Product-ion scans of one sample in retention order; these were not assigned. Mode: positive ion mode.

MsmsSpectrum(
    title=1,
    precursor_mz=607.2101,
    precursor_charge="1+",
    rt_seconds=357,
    peak_list=[(91.0201, 26.5), (149.0500, 10.8), (150.0281, 12.1), (167.1080, 45.5), (221.0510, 42.9), (224.7950, 20.4), (225.1060, 61.2), (226.0921, 59.6), (239.1610, 100.0), (239.9371, 38.3), (295.1721, 21.3), (296.1400, 21.0), (299.0740, 53.0), (300.2200, 35.6), (305.9720, 13.3), (393.9090, 10.2), (394.3560, 11.6), (517.2551, 9.6)]
)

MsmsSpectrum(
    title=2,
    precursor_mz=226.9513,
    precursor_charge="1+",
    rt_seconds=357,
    peak_list=[(54.9541, 47.8), (73.0210, 9.6), (83.1131, 23.7), (85.0140, 5.8), (90.9751, 100.0), (120.9721, 2.5)]
)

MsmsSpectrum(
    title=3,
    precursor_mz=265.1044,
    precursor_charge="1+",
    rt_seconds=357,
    peak_list=[(56.9490, 52.7), (58.9740, 21.0), (61.9990, 22.5), (80.9781, 65.7), (84.0091, 25.1), (95.0830, 24.4), (98.9050, 58.2), (102.0691, 74.4), (117.0460, 26.7), (123.0530, 36.3), (144.9321, 100.0), (158.8611, 62.1), (177.0851, 19.6), (184.1450, 24.1), (202.1430, 44.8), (205.0961, 33.6), (215.0080, 21.7), (223.0640, 34.2)]
)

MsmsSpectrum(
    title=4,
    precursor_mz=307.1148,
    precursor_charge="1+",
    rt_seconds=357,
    peak_list=[(69.0660, 5.0), (70.9300, 5.3), (81.0091, 7.0), (91.0110, 100.0), (95.1341, 7.8), (99.0500, 5.7), (102.0450, 6.0), (123.0791, 9.9), (149.0450, 7.8), (163.9930, 6.1), (165.0801, 9.8), (165.8801, 9.3), (168.9820, 5.8), (170.9081, 96.9), (186.9380, 7.6), (248.9130, 6.6), (289.1521, 14.2), (289.9920, 5.5)]
)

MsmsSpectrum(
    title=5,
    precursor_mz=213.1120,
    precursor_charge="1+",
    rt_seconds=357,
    peak_list=[(54.9490, 83.1), (56.9180, 100.0), (66.9360, 29.7), (71.0400, 31.8), (81.0881, 40.0), (82.9530, 89.9), (88.9550, 29.1), (95.0370, 38.8), (107.0510, 36.7), (113.0570, 32.0), (126.0700, 35.5), (131.0910, 91.1), (141.1331, 70.5), (155.0190, 29.6), (159.0330, 31.5), (166.9701, 36.4), (171.0170, 35.6), (185.0700, 40.9)]
)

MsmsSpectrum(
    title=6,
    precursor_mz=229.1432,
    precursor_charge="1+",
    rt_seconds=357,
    peak_list=[(54.9820, 15.0), (57.0350, 15.4), (69.0881, 41.7), (70.9990, 6.8), (72.9481, 6.8), (80.9120, 8.2), (83.0770, 14.2), (87.9570, 11.5), (90.9090, 12.1), (95.1110, 8.6), (100.0090, 100.0), (104.9760, 10.0), (108.0490, 18.7), (109.1080, 7.6), (114.0800, 34.1), (115.1220, 12.5), (150.9750, 11.8), (211.0611, 6.1)]
)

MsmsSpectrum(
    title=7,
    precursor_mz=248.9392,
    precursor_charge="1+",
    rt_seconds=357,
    peak_list=[(56.9790, 53.6), (59.0300, 33.5), (81.0431, 17.0), (86.0020, 16.5), (97.0530, 16.3), (109.1060, 22.9), (117.9790, 38.1), (133.1250, 17.4), (147.0271, 19.3), (149.1510, 15.4), (160.0820, 20.0), (161.0560, 100.0), (189.0880, 24.8), (191.0130, 25.1), (193.1520, 76.7), (213.0280, 24.1), (221.0860, 48.8), (231.1270, 21.5)]
)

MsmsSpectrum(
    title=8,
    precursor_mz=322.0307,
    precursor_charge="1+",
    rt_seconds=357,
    peak_list=[(80.9710, 29.0), (90.9840, 100.0), (98.9970, 22.0), (102.0291, 60.1), (123.0571, 62.0), (143.1140, 39.6), (145.0830, 23.6), (158.9890, 33.1), (163.8360, 30.1), (164.2120, 26.7), (193.0191, 16.3), (202.1330, 51.6), (208.8941, 17.2), (216.0260, 26.1), (225.7390, 47.2), (226.1440, 34.7), (259.9211, 29.1), (302.1710, 16.7)]
)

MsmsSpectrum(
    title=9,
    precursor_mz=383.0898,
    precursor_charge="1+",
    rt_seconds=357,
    peak_list=[(56.9250, 29.6), (59.0040, 48.9), (81.0070, 42.4), (91.0581, 51.8), (102.0580, 35.2), (122.9541, 33.1), (163.9400, 27.8), (197.9671, 62.8), (201.9990, 49.6), (203.9480, 82.6), (215.9181, 38.3), (242.9360, 100.0), (248.0491, 36.5), (265.7511, 41.6), (287.7021, 37.3), (289.2780, 30.8), (328.0110, 30.0), (337.9760, 32.9)]
)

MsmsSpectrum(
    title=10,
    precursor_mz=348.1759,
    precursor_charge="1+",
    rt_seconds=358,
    peak_list=[(80.9560, 19.7), (90.9680, 22.9), (99.0900, 37.8), (102.0601, 28.7), (103.0040, 9.6), (122.9960, 15.4), (123.9850, 9.6), (125.0580, 10.9), (142.0380, 45.1), (142.8991, 13.3), (164.0800, 10.0), (184.1581, 100.0), (201.9591, 9.8), (203.0200, 12.2), (207.0551, 16.7), (224.9731, 16.9), (247.0941, 9.8), (248.1041, 12.1)]
)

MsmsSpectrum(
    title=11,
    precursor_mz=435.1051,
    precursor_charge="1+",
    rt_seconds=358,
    peak_list=[(80.9200, 15.9), (90.9501, 15.0), (98.9450, 100.0), (102.0250, 48.0), (123.1370, 39.7), (164.0000, 47.4), (171.0160, 11.1), (184.1601, 25.3), (202.1640, 83.3), (210.8201, 22.2), (230.8341, 25.4), (234.1751, 22.6), (254.9220, 10.0), (265.0161, 12.0), (298.7150, 18.0), (312.7941, 16.2), (334.8290, 99.4), (367.0870, 15.7)]
)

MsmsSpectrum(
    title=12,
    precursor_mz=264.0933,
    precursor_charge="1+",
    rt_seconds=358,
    peak_list=[(56.9390, 3.0), (57.9510, 2.6), (81.0540, 8.8), (99.9340, 2.3), (102.0861, 6.1), (122.9741, 8.1), (144.0680, 8.0), (145.0450, 2.9), (163.9360, 2.4), (174.0151, 2.5), (193.0720, 2.3), (204.0441, 46.0), (206.0520, 6.6), (219.8821, 3.5), (220.9300, 2.9), (222.0531, 100.0), (224.1321, 2.3), (246.0950, 6.2)]
)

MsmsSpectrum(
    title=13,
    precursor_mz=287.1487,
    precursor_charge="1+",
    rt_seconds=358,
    peak_list=[(68.9680, 36.9), (80.9030, 25.5), (82.9740, 55.1), (86.0380, 20.5), (91.0130, 52.9), (99.0150, 100.0), (111.0370, 43.6), (158.9771, 27.0), (160.8501, 13.3), (161.9310, 18.7), (166.9220, 46.4), (184.9171, 13.3), (189.0000, 39.7), (203.1000, 14.9), (209.0171, 19.8), (213.0151, 13.9), (214.9910, 25.9), (241.0300, 14.7)]
)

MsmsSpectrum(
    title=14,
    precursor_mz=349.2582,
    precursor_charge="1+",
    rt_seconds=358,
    peak_list=[(58.9990, 13.7), (80.9230, 15.2), (91.0820, 16.2), (99.0510, 15.1), (123.0681, 19.8), (142.8761, 11.5), (145.0800, 35.0), (147.0930, 100.0), (148.9481, 56.0), (156.9921, 13.7), (184.1990, 34.6), (184.9120, 24.4), (202.0900, 16.1), (212.9550, 15.7), (214.8660, 54.7), (228.8961, 33.3), (270.9990, 12.6), (305.1771, 11.4)]
)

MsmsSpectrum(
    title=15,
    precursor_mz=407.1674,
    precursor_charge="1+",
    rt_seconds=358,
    peak_list=[(56.9270, 65.7), (71.0981, 53.6), (91.0580, 64.8), (99.1251, 54.8), (123.0740, 83.9), (159.0120, 60.6), (166.9220, 46.4), (210.2550, 42.5), (213.8661, 71.9), (220.8451, 39.0), (229.0480, 46.8), (240.9081, 38.9), (271.9761, 100.0), (279.2170, 55.7), (297.9351, 59.3), (322.3531, 61.6), (343.1850, 42.0), (358.0710, 41.1)]
)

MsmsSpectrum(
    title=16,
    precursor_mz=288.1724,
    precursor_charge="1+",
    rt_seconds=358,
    peak_list=[(73.9800, 100.0), (82.9880, 23.8), (90.9860, 24.2), (100.0170, 22.3), (137.1090, 19.6), (144.1430, 25.6), (147.0490, 43.6), (163.9670, 40.0), (183.9080, 22.5), (203.9900, 31.3), (206.1641, 23.1), (214.1590, 20.7), (214.8551, 31.4), (215.8701, 57.5), (220.2190, 23.1), (222.1161, 41.9), (244.1350, 34.1), (270.0080, 36.4)]
)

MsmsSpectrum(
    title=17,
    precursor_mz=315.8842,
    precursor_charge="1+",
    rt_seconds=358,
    peak_list=[(56.9141, 2.3), (61.9351, 3.2), (81.0551, 4.0), (83.0500, 2.1), (84.0161, 3.8), (84.9821, 3.9), (91.0440, 3.4), (102.1050, 43.2), (115.0380, 2.9), (123.1271, 13.7), (128.0980, 2.3), (144.0771, 2.9), (159.0551, 16.7), (176.0540, 29.5), (184.1600, 3.9), (216.0791, 100.0), (260.1460, 2.8)]
)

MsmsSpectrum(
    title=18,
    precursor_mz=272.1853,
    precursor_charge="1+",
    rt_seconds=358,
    peak_list=[(57.0460, 17.1), (57.9851, 100.0), (80.9690, 11.9), (84.0710, 10.2), (94.9690, 5.7), (102.0580, 9.0), (111.1240, 8.5), (115.0701, 6.9), (123.1450, 36.2), (128.1420, 7.3), (135.0030, 5.6), (145.0261, 5.4), (153.0540, 6.7), (159.1180, 11.3), (164.0690, 50.6), (164.8221, 5.4), (171.9691, 5.6), (202.0260, 6.3)]
)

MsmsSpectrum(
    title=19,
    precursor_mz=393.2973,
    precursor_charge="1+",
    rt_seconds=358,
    peak_list=[(81.0640, 22.3), (82.0710, 19.5), (99.0611, 25.8), (102.1050, 77.1), (122.9800, 100.0), (143.0281, 64.5), (176.0030, 21.8), (193.1990, 36.3), (202.0191, 83.3), (216.0810, 42.7), (246.2650, 38.6), (250.1380, 18.3), (259.9731, 22.4), (265.1830, 23.3), (287.2530, 19.9), (321.0750, 17.4), (344.1551, 17.8), (346.1530, 31.0)]
)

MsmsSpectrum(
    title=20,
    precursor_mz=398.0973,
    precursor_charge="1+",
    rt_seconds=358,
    peak_list=[(83.0930, 18.3), (91.0010, 19.9), (95.0371, 15.3), (137.1620, 16.4), (194.0360, 21.0), (200.0830, 23.9), (212.9870, 33.2), (213.8420, 18.1), (217.8630, 16.7), (256.9390, 100.0), (267.1501, 17.6), (275.1100, 27.7), (297.1660, 19.9), (303.7570, 21.5), (309.8990, 22.7), (329.9830, 21.4), (334.7200, 32.2), (370.1860, 30.6)]
)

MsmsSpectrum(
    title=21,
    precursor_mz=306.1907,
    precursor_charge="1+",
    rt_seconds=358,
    peak_list=[(56.9551, 3.4), (68.9490, 3.5), (73.1061, 10.4), (90.9751, 6.2), (99.0860, 55.3), (102.1300, 7.4), (122.9821, 7.1), (142.9900, 6.8), (145.0990, 7.6), (147.9470, 3.5), (163.9960, 85.2), (165.0130, 100.0), (170.9530, 7.0), (176.2020, 7.1), (182.9580, 16.4), (190.0150, 3.8), (202.0851, 4.9), (228.0580, 4.2)]
)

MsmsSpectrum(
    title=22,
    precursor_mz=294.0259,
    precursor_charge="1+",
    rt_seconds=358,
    peak_list=[(57.0080, 3.7), (72.9970, 21.8), (81.0161, 7.7), (84.0751, 2.9), (90.9380, 82.3), (123.1170, 10.0), (143.1111, 7.1), (145.0721, 3.6), (158.9691, 19.9), (193.0790, 2.3), (202.0990, 9.1), (216.1510, 7.8), (225.0011, 100.0), (226.9451, 18.9), (245.0860, 2.1)]
)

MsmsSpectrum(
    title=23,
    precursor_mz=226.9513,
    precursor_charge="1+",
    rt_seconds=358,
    peak_list=[(55.0071, 100.0), (55.9170, 42.1), (60.0300, 6.5), (73.0080, 24.3), (80.9951, 5.8), (83.1121, 18.4), (84.0360, 30.1), (84.9631, 10.5), (86.9410, 8.1), (88.0061, 7.9), (91.0130, 51.2), (91.9980, 19.1), (99.0220, 12.8), (110.1141, 6.1), (144.9200, 8.3), (200.0670, 18.9), (209.9050, 12.0), (218.1381, 5.6)]
)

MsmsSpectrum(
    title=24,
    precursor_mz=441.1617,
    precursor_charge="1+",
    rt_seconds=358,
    peak_list=[(80.9510, 4.5), (90.9060, 11.6), (99.0311, 100.0), (102.0781, 12.7), (123.0840, 4.1), (140.0881, 9.1), (158.9021, 7.1), (169.0230, 9.8), (184.0791, 2.5), (300.2910, 2.8), (304.9140, 3.9), (312.7910, 3.1), (315.2191, 5.1), (341.1220, 2.3), (351.9090, 29.1), (352.2440, 20.6), (352.9360, 3.0), (369.3990, 2.4)]
)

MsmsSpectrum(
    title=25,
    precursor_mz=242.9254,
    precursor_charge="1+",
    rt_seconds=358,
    peak_list=[(54.9600, 5.9), (57.0030, 18.5), (57.9181, 4.7), (62.0010, 13.4), (66.9891, 6.4), (81.0240, 25.1), (84.0950, 12.2), (85.0140, 11.8), (102.0620, 100.0), (103.0390, 5.9), (113.0580, 4.7), (123.1320, 40.7), (143.0421, 21.4), (145.0150, 13.2), (158.9641, 4.9), (193.1651, 18.7), (202.0970, 38.8), (216.9521, 5.9)]
)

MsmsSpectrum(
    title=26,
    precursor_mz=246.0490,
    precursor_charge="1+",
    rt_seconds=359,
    peak_list=[(69.0331, 50.9), (72.9730, 24.9), (84.1040, 46.2), (99.1210, 42.5), (101.0571, 32.0), (102.0350, 59.2), (115.0910, 100.0), (145.0200, 29.8), (161.9290, 39.0), (163.9620, 47.1), (189.1310, 24.9), (201.9451, 21.0), (203.8670, 27.2), (204.1851, 30.8), (205.0580, 30.7), (217.8490, 18.6), (222.1461, 22.7), (222.9760, 17.6)]
)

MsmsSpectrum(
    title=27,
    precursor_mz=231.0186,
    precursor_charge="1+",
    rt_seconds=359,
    peak_list=[(80.9811, 24.4), (86.0571, 28.7), (99.9901, 31.7), (100.9490, 25.0), (104.9940, 22.9), (119.0980, 26.9), (128.0320, 23.2), (133.1701, 23.0), (142.0370, 22.5), (157.0450, 55.1), (157.9791, 20.0), (158.9870, 51.2), (164.8730, 19.8), (166.9570, 33.8), (174.9400, 33.1), (183.0300, 60.7), (202.8571, 25.8), (213.0571, 100.0)]
)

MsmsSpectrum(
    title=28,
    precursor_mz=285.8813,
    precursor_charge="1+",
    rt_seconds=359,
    peak_list=[(56.9130, 25.3), (80.9631, 50.0), (84.0930, 25.0), (85.0301, 41.1), (86.0320, 100.0), (90.9590, 62.1), (98.9880, 38.9), (123.1470, 25.6), (143.1840, 26.8), (144.0380, 36.6), (145.0930, 28.1), (163.0200, 51.8), (163.9420, 31.5), (213.9810, 82.9), (216.0721, 44.0), (226.1210, 28.1), (243.9990, 85.2), (269.8160, 37.2)]
)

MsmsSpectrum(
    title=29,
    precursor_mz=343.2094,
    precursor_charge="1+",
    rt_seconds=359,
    peak_list=[(73.0310, 2.5), (81.0660, 5.8), (91.0330, 4.6), (99.0401, 2.4), (102.0981, 4.0), (105.0090, 2.8), (123.1180, 7.6), (143.1160, 7.5), (145.1260, 3.3), (163.0680, 5.5), (202.0591, 58.2), (215.0660, 2.0), (220.0670, 100.0), (227.0810, 2.4)]
)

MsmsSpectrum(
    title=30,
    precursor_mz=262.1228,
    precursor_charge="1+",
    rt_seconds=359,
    peak_list=[(99.0170, 27.3), (135.8470, 6.7), (145.9551, 11.6), (159.9101, 13.7), (163.9780, 30.9), (174.2120, 9.1), (192.2240, 5.5), (202.0531, 100.0), (204.0490, 32.6), (215.7800, 4.9), (216.0840, 10.8), (218.0310, 14.5), (218.9880, 5.5), (220.0040, 80.8), (220.9210, 6.3), (222.0720, 25.2), (244.0641, 24.3), (245.0351, 8.4)]
)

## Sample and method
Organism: Homo sapiens
Acquired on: Orbitrap Eclipse
Preparation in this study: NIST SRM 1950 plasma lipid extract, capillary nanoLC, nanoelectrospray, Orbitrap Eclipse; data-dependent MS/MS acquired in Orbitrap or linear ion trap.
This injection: material: plasma (NIST SRM 1950 reference material); method: MS/MS in quadrupole linear ion trap
Title: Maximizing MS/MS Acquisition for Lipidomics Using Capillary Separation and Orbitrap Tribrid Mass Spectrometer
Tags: lipidomics, nanoLC, tribrid instrument
